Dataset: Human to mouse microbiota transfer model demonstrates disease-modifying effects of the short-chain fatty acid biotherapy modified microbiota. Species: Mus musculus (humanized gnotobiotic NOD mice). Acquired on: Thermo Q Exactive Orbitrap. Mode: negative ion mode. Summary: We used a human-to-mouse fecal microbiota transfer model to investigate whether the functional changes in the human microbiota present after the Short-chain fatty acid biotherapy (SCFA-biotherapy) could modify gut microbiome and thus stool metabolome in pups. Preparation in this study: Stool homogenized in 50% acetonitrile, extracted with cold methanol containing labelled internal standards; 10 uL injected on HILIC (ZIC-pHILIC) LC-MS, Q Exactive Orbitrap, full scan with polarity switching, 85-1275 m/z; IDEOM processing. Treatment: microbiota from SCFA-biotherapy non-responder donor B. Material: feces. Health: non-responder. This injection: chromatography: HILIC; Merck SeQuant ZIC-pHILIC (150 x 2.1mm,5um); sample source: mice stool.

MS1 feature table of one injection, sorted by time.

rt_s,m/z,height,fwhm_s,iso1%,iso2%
474,363.145,1.1e6,13,-,-
474,189.056,7.0e5,13,-,-
474,363.121,6.3e5,12,-,-
474,234.088,5.1e5,20,-,-
474,134.066,5.1e5,4,-,-
474,600.816,4.7e5,8,-,-
474,232.118,4.3e5,8,-,-
474,321.082,4.2e5,6,-,-
474,239.068,3.5e5,5,-,-
474,227.093,3.4e5,6,-,-
475,119.050,3.0e6,12,-,-
475,286.129,7.0e5,32,-,-
475,203.035,6.8e5,12,-,-
475,358.198,6.6e5,16,-,-
475,169.098,5.9e5,17,-,-
475,153.030,5.4e5,10,-,-
475,291.049,5.1e5,16,-,-
476,251.103,2.7e6,25,-,-
476,349.152,1.8e6,17,-,-
476,415.124,5.7e5,74,-,-
476,357.167,4.9e5,18,-,-
476,233.045,4.8e5,13,-,-
476,372.129,4.6e5,8,-,-
476,187.038,4.4e5,7,-,-
476,307.103,4.3e5,23,-,-
476,118.041,4.1e5,4,-,-
476,151.007,3.8e5,4,-,-
477,318.109,2.0e6,14,-,-
477,304.104,4.2e5,10,-,-
477,158.046,3.8e5,11,-,-
477,109.029,3.7e5,8,-,-
477,332.062,3.6e5,11,-,-
478,253.108,1.3e6,12,-,-
478,228.033,7.2e5,18,-,-
478,269.097,5.6e5,11,-,-
478,201.023,4.9e5,10,-,-
478,436.125,4.5e5,30,-,-
478,191.035,3.9e5,18,-,-
478,297.097,3.8e5,5,-,-
478,316.102,3.8e5,9,-,-
